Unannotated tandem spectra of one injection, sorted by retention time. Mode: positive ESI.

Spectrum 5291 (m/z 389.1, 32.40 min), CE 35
# Abundant, > 50 %
297.0
# Less abundant, 10–50 %
149.2, 371.0
# Low abundance, ≤ 10 %
166.9, 223.0, 325.0, 326.1, 343.0, 353.0, 372.0

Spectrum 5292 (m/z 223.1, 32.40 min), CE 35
# Abundant, > 50 %
208.1
# Less abundant, 10–50 %
183.1
# Low abundance, ≤ 10 %
207.3, 210.0

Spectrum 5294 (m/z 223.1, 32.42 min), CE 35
# Abundant, > 50 %
207.1
# Less abundant, 10–50 %
208.1
# Low abundance, ≤ 10 %
209.0

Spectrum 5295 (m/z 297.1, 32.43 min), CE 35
# Abundant, > 50 %
281.1

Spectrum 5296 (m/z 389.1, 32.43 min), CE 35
# Abundant, > 50 %
297.0
# Less abundant, 10–50 %
149.2, 371.0
# Low abundance, ≤ 10 %
166.8, 223.1, 281.1, 325.0, 326.1, 343.1, 353.2

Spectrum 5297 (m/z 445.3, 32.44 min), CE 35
# Abundant, > 50 %
227.2, 429.1
# Low abundance, ≤ 10 %
167.2, 303.3, 341.2, 403.9, 427.0, 428.5

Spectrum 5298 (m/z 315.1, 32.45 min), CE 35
# Abundant, > 50 %
297.0
# Less abundant, 10–50 %
97.1, 223.1, 269.3, 270.4, 273.8
# Low abundance, ≤ 10 %
219.3, 231.8, 246.0, 251.2, 291.6, 296.0, 299.0, 304.1, 314.9

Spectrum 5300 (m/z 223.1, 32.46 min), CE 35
# Abundant, > 50 %
207.1
# Less abundant, 10–50 %
208.1
# Low abundance, ≤ 10 %
182.9, 209.0

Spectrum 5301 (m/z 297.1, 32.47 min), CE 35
# Abundant, > 50 %
281.1

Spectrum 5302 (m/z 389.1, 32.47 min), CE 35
# Abundant, > 50 %
296.9
# Less abundant, 10–50 %
149.1, 371.0
# Low abundance, ≤ 10 %
167.0, 223.1, 281.2, 325.2, 326.2, 343.4, 347.6, 353.2, 370.3

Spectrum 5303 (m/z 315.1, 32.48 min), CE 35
# Abundant, > 50 %
297.0
# Less abundant, 10–50 %
97.1, 219.3, 270.2, 273.8
# Low abundance, ≤ 10 %
185.3, 187.2, 213.3, 223.1, 257.7, 269.2, 271.0, 279.2, 286.4

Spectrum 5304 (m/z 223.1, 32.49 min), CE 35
# Abundant, > 50 %
208.1
# Less abundant, 10–50 %
183.1
# Low abundance, ≤ 10 %
207.1, 210.1

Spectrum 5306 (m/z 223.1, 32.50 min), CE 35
# Abundant, > 50 %
207.1
# Less abundant, 10–50 %
208.1
# Low abundance, ≤ 10 %
182.9, 209.1

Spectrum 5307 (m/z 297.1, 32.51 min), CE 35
# Abundant, > 50 %
281.1

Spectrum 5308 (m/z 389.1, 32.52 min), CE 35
# Abundant, > 50 %
296.9
# Less abundant, 10–50 %
166.9, 371.0
# Low abundance, ≤ 10 %
149.1, 324.9, 326.1, 343.3, 347.8, 352.7

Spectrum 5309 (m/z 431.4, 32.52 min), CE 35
# Abundant, > 50 %
244.0, 343.0
# Less abundant, 10–50 %
163.1, 173.3, 209.3, 228.4, 243.3, 385.0, 386.0, 413.0
# Low abundance, ≤ 10 %
131.2, 191.2, 198.2, 226.4, 227.8, 341.0, 368.1, 415.0

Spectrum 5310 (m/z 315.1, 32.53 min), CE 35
# Abundant, > 50 %
296.9
# Less abundant, 10–50 %
97.1, 219.4, 269.2, 270.2, 274.0
# Low abundance, ≤ 10 %
177.0, 223.2, 255.1, 273.0, 287.1, 291.8, 294.2, 299.1, 302.9

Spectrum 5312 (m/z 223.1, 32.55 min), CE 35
# Abundant, > 50 %
207.1
# Less abundant, 10–50 %
208.1
# Low abundance, ≤ 10 %
209.1

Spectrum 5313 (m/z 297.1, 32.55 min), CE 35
# Abundant, > 50 %
281.1

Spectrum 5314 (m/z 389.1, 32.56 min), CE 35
# Abundant, > 50 %
297.0
# Less abundant, 10–50 %
371.2
# Low abundance, ≤ 10 %
149.1, 166.9, 223.2, 281.1, 325.0, 343.2, 347.7, 370.5

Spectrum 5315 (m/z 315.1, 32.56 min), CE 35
# Abundant, > 50 %
297.0
# Less abundant, 10–50 %
97.1, 269.3, 273.6
# Low abundance, ≤ 10 %
203.1, 219.2, 223.1, 243.3, 252.0, 274.2, 279.0, 287.2, 291.4, 294.9

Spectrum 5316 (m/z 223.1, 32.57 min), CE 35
# Abundant, > 50 %
208.1
# Less abundant, 10–50 %
183.0
# Low abundance, ≤ 10 %
207.2, 210.0

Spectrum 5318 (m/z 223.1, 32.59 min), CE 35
# Abundant, > 50 %
207.1
# Less abundant, 10–50 %
208.1
# Low abundance, ≤ 10 %
183.0, 209.1

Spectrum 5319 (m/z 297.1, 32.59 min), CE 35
# Abundant, > 50 %
281.1

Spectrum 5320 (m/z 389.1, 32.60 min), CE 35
# Abundant, > 50 %
297.0
# Less abundant, 10–50 %
149.0, 370.7, 371.3
# Low abundance, ≤ 10 %
166.7, 222.9, 325.2, 326.3, 343.0

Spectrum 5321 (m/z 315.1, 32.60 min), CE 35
# Abundant, > 50 %
297.0
# Less abundant, 10–50 %
269.3, 274.1, 291.9, 294.4
# Low abundance, ≤ 10 %
97.1, 217.3, 223.2, 251.1, 270.3, 273.4, 279.0, 287.1

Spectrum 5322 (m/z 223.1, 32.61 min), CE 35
# Abundant, > 50 %
208.1
# Less abundant, 10–50 %
183.0, 207.4
# Low abundance, ≤ 10 %
210.0

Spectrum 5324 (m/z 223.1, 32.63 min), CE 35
# Abundant, > 50 %
207.1
# Less abundant, 10–50 %
208.1, 209.0

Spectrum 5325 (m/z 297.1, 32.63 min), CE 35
# Abundant, > 50 %
281.1

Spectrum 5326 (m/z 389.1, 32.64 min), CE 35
# Abundant, > 50 %
297.1
# Less abundant, 10–50 %
371.2
# Low abundance, ≤ 10 %
149.1, 166.8, 325.1, 344.1, 347.7, 370.5

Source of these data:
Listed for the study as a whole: Physcomitrium patens, blank sample
MS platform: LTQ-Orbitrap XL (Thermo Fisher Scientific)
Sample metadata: organism: Physcomitrium patens; strain: Gransden; treatment: 14C treatment; tissue: gametophore
Title: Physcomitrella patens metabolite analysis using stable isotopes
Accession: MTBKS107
